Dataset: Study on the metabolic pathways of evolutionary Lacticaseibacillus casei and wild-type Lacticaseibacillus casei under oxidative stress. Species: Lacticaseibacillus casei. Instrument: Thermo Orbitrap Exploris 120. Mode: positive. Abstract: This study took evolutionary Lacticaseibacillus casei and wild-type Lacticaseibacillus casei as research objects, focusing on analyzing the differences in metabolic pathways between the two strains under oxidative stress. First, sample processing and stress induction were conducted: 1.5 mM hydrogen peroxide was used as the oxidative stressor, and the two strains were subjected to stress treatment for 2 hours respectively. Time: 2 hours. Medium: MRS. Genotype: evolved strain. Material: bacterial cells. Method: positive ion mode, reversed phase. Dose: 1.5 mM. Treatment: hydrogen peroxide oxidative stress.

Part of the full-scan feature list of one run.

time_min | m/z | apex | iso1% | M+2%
3.54 | 628.3666 | 6.1e6 | 30 | -
3.54 | 636.3429 | 3.6e6 | - | -
3.54 | 633.8207 | 3.3e6 | 101 | -
3.54 | 332.8716 | 2.1e6 | 73 | -
3.54 | 659.3402 | 9.1e6 | 39 | 10
3.54 | 346.2336 | 6.5e6 | 18 | -
3.54 | 373.2446 | 4.1e6 | - | -
3.54 | 377.2289 | 2.2e6 | 49 | -
3.54 | 394.1976 | 2.1e6 | - | -
3.55 | 886.4707 | 1.2e7 | 108 | -
3.55 | 330.1736 | 9.2e6 | 35 | -
3.55 | 698.3597 | 5.1e6 | 75 | -
3.55 | 581.2567 | 2.3e6 | - | -
3.55 | 368.1605 | 2.1e6 | - | -
3.55 | 491.2499 | 1.4e7 | 29 | 6
3.55 | 279.1702 | 8.1e6 | 18 | -
3.55 | 430.3010 | 6.3e6 | 22 | -
3.55 | 580.3538 | 5.4e6 | 36 | -
3.55 | 344.2545 | 3.8e6 | 15 | -
3.55 | 664.3751 | 3.3e6 | 31 | -
3.55 | 209.1284 | 3.1e6 | - | -
3.55 | 545.7983 | 3.0e6 | - | -
3.55 | 591.3156 | 2.6e6 | 87 | -
3.55 | 407.2254 | 2.5e6 | - | -
3.56 | 100.0757 | 1.3e7 | - | -
3.56 | 485.2600 | 3.7e6 | - | -
3.56 | 821.3866 | 2.5e6 | 40 | -
3.56 | 411.1970 | 2.4e6 | 48 | -
3.56 | 433.2444 | 1.5e7 | 24 | -
3.56 | 219.1127 | 6.8e6 | 16 | -
3.56 | 83.0604 | 4.0e6 | - | -
3.56 | 592.7821 | 2.6e6 | 60 | -
3.56 | 490.2862 | 2.3e6 | - | -
3.57 | 486.2908 | 9.8e6 | 22 | -
3.57 | 768.3885 | 9.7e6 | 80 | -
3.57 | 277.1546 | 2.9e6 | - | -
3.57 | 160.0968 | 2.6e6 | - | -
3.57 | 776.3455 | 2.5e6 | 47 | -
3.57 | 416.2277 | 2.1e6 | - | -
3.57 | 475.2395 | 2.1e6 | - | -
3.58 | 374.2285 | 1.2e7 | 18 | -
3.58 | 231.1702 | 7.1e6 | 16 | -
3.58 | 469.2643 | 5.8e6 | 28 | -
3.58 | 773.9160 | 4.9e6 | 77 | -
3.58 | 393.2125 | 3.3e6 | - | -
3.58 | 440.2501 | 2.3e6 | - | -
3.58 | 327.2069 | 1.9e6 | - | -
3.58 | 657.2516 | 1.2e7 | 36 | 8
3.58 | 541.2619 | 5.1e6 | 25 | -
3.58 | 773.3823 | 2.7e6 | - | -
3.58 | 686.4000 | 2.5e6 | 37 | -
3.58 | 493.2293 | 2.3e6 | - | -
3.58 | 527.3197 | 2.3e6 | - | -
3.58 | 652.2644 | 2.2e6 | - | -
3.58 | 437.2386 | 2.1e6 | - | -
3.58 | 753.3787 | 2.0e6 | - | -
3.59 | 669.8486 | 1.3e7 | 55 | -
3.59 | 183.0916 | 8.5e6 | 11 | -
3.59 | 111.0202 | 5.6e6 | - | -
3.59 | 419.2286 | 4.7e6 | - | -
3.59 | 482.2973 | 3.8e6 | - | -
3.59 | 624.3797 | 3.8e6 | - | -
3.59 | 321.1266 | 2.9e6 | - | -
3.59 | 625.2828 | 2.2e6 | - | -
3.59 | 496.3131 | 2.0e6 | 32 | -
3.59 | 118.0862 | 6.2e6 | - | -
3.59 | 708.4013 | 2.5e6 | 38 | -
3.59 | 711.3677 | 2.1e6 | 60 | -
3.60 | 100.0756 | 1.4e7 | - | -
3.60 | 474.3271 | 7.8e6 | 26 | -
3.60 | 480.2453 | 4.0e6 | 29 | -
3.60 | 463.1823 | 2.4e6 | - | -
3.60 | 366.6998 | 1.2e7 | 33 | -
3.60 | 732.3930 | 1.1e7 | 42 | 12
3.60 | 838.4456 | 7.1e6 | 50 | 17
3.60 | 340.1866 | 4.9e6 | - | -
3.60 | 490.2659 | 4.0e6 | - | -
3.60 | 451.2515 | 3.7e6 | 26 | -
3.60 | 413.2382 | 3.7e6 | 51 | -
3.60 | 376.2227 | 2.4e6 | - | -
3.60 | 686.8649 | 2.1e6 | 76 | -
3.60 | 636.3149 | 2.0e6 | 95 | -
3.60 | 346.1920 | 1.9e6 | 33 | -
3.61 | 72.0419 | 2.4e6 | - | -
3.61 | 302.1297 | 2.1e6 | - | -
3.61 | 393.2243 | 6.8e6 | - | -
3.61 | 585.2882 | 5.4e6 | 26 | -
3.61 | 338.2130 | 4.0e6 | - | -
3.61 | 301.1291 | 2.5e6 | - | -
3.61 | 605.2934 | 2.4e6 | 49 | -
3.61 | 535.2727 | 2.0e6 | 32 | -
3.62 | 344.2543 | 1.4e7 | 20 | -
3.62 | 513.2903 | 1.1e7 | 23 | 8
3.62 | 572.2875 | 4.8e6 | 65 | -
3.62 | 738.4035 | 4.5e6 | 33 | -
3.62 | 72.1539 | 3.0e6 | - | -
3.62 | 342.6359 | 2.2e6 | 37 | -
3.62 | 70.1506 | 6.3e6 | - | -
3.62 | 364.2231 | 4.3e6 | 26 | -
3.62 | 668.4055 | 2.6e6 | 41 | -
3.62 | 343.1396 | 2.3e6 | 35 | -
3.63 | 324.6935 | 3.5e6 | 23 | -
3.63 | 669.3092 | 2.4e6 | - | -
3.63 | 443.7645 | 2.5e6 | 36 | -
3.63 | 886.5222 | 2.4e6 | 57 | -
3.64 | 435.2509 | 9.3e6 | 44 | -
3.64 | 160.0967 | 8.3e6 | - | -
3.64 | 504.7892 | 4.3e6 | 48 | -
3.64 | 114.0913 | 2.4e6 | - | -
3.64 | 357.2145 | 7.1e6 | 48 | -
3.64 | 483.2866 | 4.6e6 | 40 | -
3.64 | 568.7651 | 3.7e6 | 48 | -
3.64 | 603.3136 | 3.6e6 | 29 | -
3.64 | 174.1123 | 3.3e6 | - | -
3.64 | 366.2022 | 3.1e6 | - | -
3.64 | 323.1422 | 2.5e6 | 30 | -
3.64 | 617.3318 | 2.5e6 | - | -
3.64 | 76.9333 | 2.2e6 | - | -
3.65 | 495.2777 | 4.1e6 | - | -
3.65 | 885.4624 | 3.8e6 | 85 | -
3.65 | 629.3145 | 3.6e6 | 24 | -
3.65 | 324.1427 | 2.0e6 | - | -
3.65 | 518.3534 | 8.0e6 | 28 | -
3.65 | 70.7132 | 2.3e6 | - | -
3.65 | 524.3443 | 2.2e6 | 38 | -
3.65 | 660.3434 | 2.1e6 | - | -
3.65 | 557.3167 | 1.3e7 | 34 | 7
3.65 | 76.9343 | 1.1e7 | - | -
3.65 | 621.3346 | 9.2e6 | 60 | -
3.65 | 336.1917 | 9.0e6 | 20 | -
3.65 | 75.0425 | 4.8e6 | - | -
3.65 | 77.0458 | 3.7e6 | - | -
3.65 | 413.2756 | 3.1e6 | - | -
3.65 | 415.7104 | 2.5e6 | 49 | -
3.65 | 350.2074 | 2.3e6 | - | -
3.65 | 620.2924 | 2.2e6 | 38 | -
3.65 | 602.3747 | 2.1e6 | - | -
3.66 | 355.2199 | 1.1e7 | 37 | -
3.66 | 465.7773 | 5.5e6 | 55 | -
3.66 | 349.1844 | 4.6e6 | 42 | -
3.66 | 357.6976 | 4.3e6 | 35 | -
3.66 | 365.1525 | 3.7e6 | - | -
3.66 | 364.6490 | 2.7e6 | - | -
3.66 | 366.1532 | 2.3e6 | - | -
3.66 | 752.9219 | 1.1e7 | 86 | -
3.66 | 659.3403 | 5.1e6 | - | -
3.66 | 474.2904 | 4.0e6 | 46 | -
3.66 | 930.5474 | 3.1e6 | 50 | -
3.66 | 579.2991 | 2.5e6 | - | -
3.66 | 330.1735 | 2.4e6 | 39 | -
3.66 | 232.1177 | 2.1e6 | - | -
3.67 | 394.1972 | 6.1e6 | 18 | -
3.67 | 491.2793 | 2.5e6 | 59 | -
3.67 | 209.1283 | 2.4e6 | - | -
3.67 | 601.3144 | 2.0e6 | 86 | -
3.67 | 496.3037 | 7.6e6 | 49 | -
3.67 | 337.7001 | 4.0e6 | - | -
3.67 | 877.4644 | 3.8e6 | 94 | -
3.67 | 974.5740 | 3.3e6 | - | -
3.67 | 453.3437 | 3.3e6 | 27 | -
3.67 | 618.2596 | 3.3e6 | 31 | -
3.67 | 902.4625 | 2.9e6 | 45 | -
3.67 | 313.1546 | 2.4e6 | - | -
3.67 | 513.7920 | 2.2e6 | - | -
3.68 | 487.7904 | 1.3e7 | 37 | -
3.68 | 329.1870 | 7.1e6 | 31 | -
3.68 | 70.5986 | 5.5e6 | - | -
3.68 | 451.7344 | 4.4e6 | 49 | -
3.68 | 673.3415 | 3.1e6 | 42 | -
3.68 | 344.6514 | 3.0e6 | - | -
3.68 | 346.1558 | 2.1e6 | - | -
3.68 | 371.1974 | 6.4e6 | 34 | -
3.68 | 382.7353 | 5.2e6 | 31 | -
3.68 | 335.2224 | 2.8e6 | 50 | -
3.68 | 387.1654 | 2.6e6 | 33 | -
3.68 | 388.1665 | 2.3e6 | - | -
3.68 | 386.6621 | 2.1e6 | 41 | -
3.68 | 553.2808 | 2.0e6 | - | -
3.69 | 741.3879 | 1.3e7 | 33 | 12
3.69 | 764.4644 | 1.2e7 | 42 | 10
3.69 | 81.8262 | 7.6e6 | - | -
3.69 | 562.3793 | 7.3e6 | 29 | -
3.69 | 391.2488 | 5.3e6 | 41 | -
3.69 | 539.3026 | 4.7e6 | - | -
3.69 | 380.2145 | 3.4e6 | - | -
3.69 | 460.7340 | 3.2e6 | - | -
3.69 | 79.9343 | 2.8e6 | - | -
3.69 | 81.9377 | 2.4e6 | - | -
3.69 | 433.2443 | 3.2e6 | - | -
3.69 | 646.4008 | 2.2e6 | 43 | -
3.70 | 601.3427 | 1.4e7 | 31 | 9
3.70 | 623.3246 | 2.1e6 | 37 | -
3.70 | 715.3862 | 1.9e6 | 45 | -
3.70 | 100.0756 | 1.4e7 | - | -
3.70 | 174.1124 | 7.5e6 | - | -
3.70 | 441.3072 | 2.9e6 | 33 | -
3.70 | 520.7946 | 2.3e6 | 54 | -
3.70 | 570.3405 | 2.1e6 | 43 | -
3.71 | 505.3020 | 1.5e7 | 32 | -
3.71 | 376.2230 | 1.1e7 | - | -
